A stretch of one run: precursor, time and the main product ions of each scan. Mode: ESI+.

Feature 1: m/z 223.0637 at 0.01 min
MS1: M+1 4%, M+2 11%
83.501	16
101.194	21
128.903	19
207.032	23
223.064	100

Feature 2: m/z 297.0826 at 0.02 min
91.058	31
266.998	15
281.051	24
283.031	100

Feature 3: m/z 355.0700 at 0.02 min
54.036	10
71.101	14
73.048	15
91.058	100
285.010	55
355.069	24

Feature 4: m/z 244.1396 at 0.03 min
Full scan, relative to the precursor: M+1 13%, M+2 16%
67.910	5
89.908	4
101.009	7
119.019	95
137.030	68
142.035	61
150.106	4
160.046	32
161.066	100
179.076	85
213.750	5

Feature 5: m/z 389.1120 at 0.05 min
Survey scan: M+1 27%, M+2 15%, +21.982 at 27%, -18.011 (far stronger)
61.007	72
215.941	86
242.778	100
287.850	94

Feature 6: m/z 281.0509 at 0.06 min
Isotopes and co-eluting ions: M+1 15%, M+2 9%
54.586	88
57.372	77
138.852	100

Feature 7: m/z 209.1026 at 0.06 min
117.959	6
123.907	6
134.842	7
135.080	41
149.024	11
149.045	15
151.874	6
167.055	100
206.222	7
209.102	9

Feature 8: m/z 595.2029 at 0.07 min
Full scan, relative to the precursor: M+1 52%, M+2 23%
59.061	100
81.905	65
179.854	68
180.937	62
203.208	70
369.424	66
561.212	68

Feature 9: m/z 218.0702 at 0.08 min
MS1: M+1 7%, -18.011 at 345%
52.029	45
98.976	59
116.986	100
134.997	63
153.022	49

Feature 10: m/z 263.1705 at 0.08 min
70.015	19
72.020	22
76.041	23
104.993	51
119.019	69
137.029	35
161.066	100
179.052	21
179.077	83

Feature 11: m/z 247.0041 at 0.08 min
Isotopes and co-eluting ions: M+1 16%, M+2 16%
50.039	18
56.035	17
104.993	100
121.016	22
124.087	31
149.097	24

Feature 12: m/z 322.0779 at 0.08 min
74.061	29
78.112	27
85.069	30
106.002	32
185.802	28
260.948	31
274.050	32
299.061	100

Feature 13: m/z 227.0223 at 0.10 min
53.004	16
55.069	17
121.017	100
139.027	62
144.032	99
162.043	49
163.063	36
181.073	43
216.759	20

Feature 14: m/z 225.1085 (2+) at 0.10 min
101.009	5
119.019	62
124.024	3
137.030	36
142.035	100
160.045	42
161.066	34
179.076	31
227.041	9

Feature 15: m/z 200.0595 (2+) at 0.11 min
63.983	4
72.696	4
98.976	62
114.983	13
116.986	87
117.040	4
132.994	10
134.997	100
135.051	7
153.007	39
153.967	10
176.983	31
177.043	6
195.515	5

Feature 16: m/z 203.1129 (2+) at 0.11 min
57.719	4
68.960	4
84.730	4
84.737	4
88.074	4
101.009	6
119.019	100
137.030	78
146.241	4
148.101	4
161.044	3
161.066	20
179.052	7
179.077	25
185.513	4
195.174	4
221.484	4

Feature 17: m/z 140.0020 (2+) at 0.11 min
54.478	3
56.966	16
59.557	4
70.066	5
73.624	4
88.325	4
95.229	4
98.976	50
116.986	83
134.997	100
135.050	7
149.432	4
153.007	27

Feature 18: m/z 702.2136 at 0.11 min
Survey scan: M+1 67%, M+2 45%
66.925	74
129.974	73
151.988	76
177.058	79
320.978	84
355.068	94
359.029	100

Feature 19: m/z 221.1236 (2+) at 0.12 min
84.202	35
105.466	49
119.019	100
161.064	59
181.929	45
190.471	41
239.774	48

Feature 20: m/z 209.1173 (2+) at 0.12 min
56.957	6
62.169	6
65.081	7
66.773	6
76.883	6
135.080	60
149.023	14
149.044	7
167.055	100
216.466	8

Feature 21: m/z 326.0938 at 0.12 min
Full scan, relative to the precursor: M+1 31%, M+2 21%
50.087	18
153.644	28
261.030	100
277.749	24

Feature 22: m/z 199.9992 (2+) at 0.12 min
56.966	5
69.386	4
74.215	4
98.976	53
114.983	8
116.986	81
119.061	4
132.993	5
134.996	100
135.050	4
153.007	34
153.967	10
158.014	6
158.972	6
176.983	38
195.053	5

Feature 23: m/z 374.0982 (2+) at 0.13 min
50.289	60
53.375	49
56.137	54
63.509	59
66.373	64
69.065	54
71.933	58
73.048	53
86.903	62
91.058	100
96.158	62
115.814	62
117.985	63
152.771	60
175.730	61
205.056	66
385.868	71

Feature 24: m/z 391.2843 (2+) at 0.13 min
57.071	28
59.161	20
92.161	46
111.177	27
125.421	24
149.024	100
280.134	26
305.881	28

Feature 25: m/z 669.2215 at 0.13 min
103.917	72
118.108	74
249.106	75
256.883	74
280.962	78
282.738	80
386.267	100
551.868	90

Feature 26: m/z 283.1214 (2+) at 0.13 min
52.339	13
68.621	14
84.760	15
116.661	13
223.064	62
225.042	100
270.918	18
272.620	16
276.526	16
296.992	16
302.390	17

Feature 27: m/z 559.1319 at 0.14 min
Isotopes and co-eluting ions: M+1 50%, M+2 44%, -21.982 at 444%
50.932	63
69.899	84
97.055	94
265.801	85
343.258	100
534.936	99

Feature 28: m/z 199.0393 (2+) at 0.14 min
50.789	17
84.038	24
98.976	65
116.972	42
116.986	31
134.996	39
139.793	24
152.990	26
153.004	21
175.985	100
183.066	23
192.986	21

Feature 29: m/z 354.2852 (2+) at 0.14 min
58.354	31
66.420	38
85.896	43
89.060	34
100.590	40
103.076	100
124.501	34
141.879	36

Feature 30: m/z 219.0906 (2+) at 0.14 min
51.504	15
69.276	17
72.159	19
76.816	19
98.976	77
108.670	19
114.983	25
116.986	68
122.247	21
134.996	100
139.216	24
153.007	35
153.967	30
164.805	19
176.984	23
178.761	21
197.731	23
199.316	22

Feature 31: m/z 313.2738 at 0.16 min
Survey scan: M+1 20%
101.976	86
128.895	100
177.168	99
178.172	90
302.939	100

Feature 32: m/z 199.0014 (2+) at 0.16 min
50.660	16
52.019	18
65.006	21
69.724	17
74.312	17
80.949	100
82.946	43
116.987	20
123.797	17
134.997	19
164.570	17
175.985	24
212.985	21

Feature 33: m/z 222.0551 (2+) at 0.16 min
50.821	23
76.898	28
77.683	28
78.149	30
78.606	28
90.609	27
98.648	29
98.976	40
116.986	72
134.997	100
153.008	32
158.012	71
189.413	32

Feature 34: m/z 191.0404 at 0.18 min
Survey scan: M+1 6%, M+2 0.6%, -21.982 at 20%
62.983	3
149.023	1
167.056	1
173.030	16
191.040	100

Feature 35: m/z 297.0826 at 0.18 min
50.033	13
62.983	38
80.948	57
91.058	30
96.922	32
120.988	17
132.987	24
133.993	23
162.997	34
181.008	33
249.081	20
265.017	20
283.031	100

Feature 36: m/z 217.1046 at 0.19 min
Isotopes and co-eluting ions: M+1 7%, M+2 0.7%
80.948	1
82.945	1
96.922	1
98.919	1
135.003	2
176.041	1
176.065	1
217.105	100

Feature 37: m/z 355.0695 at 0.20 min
62.983	83
80.948	34
91.058	54
96.922	27
160.929	13
162.998	11
178.900	24
180.895	26
181.008	31
184.780	9
191.040	100
236.169	12
272.747	12
285.009	24
355.068	13

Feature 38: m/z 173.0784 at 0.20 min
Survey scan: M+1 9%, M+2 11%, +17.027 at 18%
50.002	2
66.974	2
121.939	2
132.077	2
173.078	100

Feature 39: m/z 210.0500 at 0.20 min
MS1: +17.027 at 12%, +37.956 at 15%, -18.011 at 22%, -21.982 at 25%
67.048	10
74.873	11
160.802	15
210.050	100

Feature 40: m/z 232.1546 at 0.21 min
79.883	4
85.029	6
173.030	4
191.040	100

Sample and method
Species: Homo sapiens
Mass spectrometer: Thermo Scientific Q Exactive Orbitrap
Clinical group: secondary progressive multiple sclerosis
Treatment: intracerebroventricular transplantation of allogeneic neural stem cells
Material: cerebrospinal fluid
Method: lipidomics positive mode
Time: run-in end (before transplantation)
Run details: time group: REND
Data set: Intracerebroventricular Transplantation of Foetal Allogeneic Neural Stem Cells in Patients with Secondary Progressive Multiple Sclerosis (hNSC-SPMS): a phase I dose-escalation clinical trial - Metabolomics Analysis of Human CSF
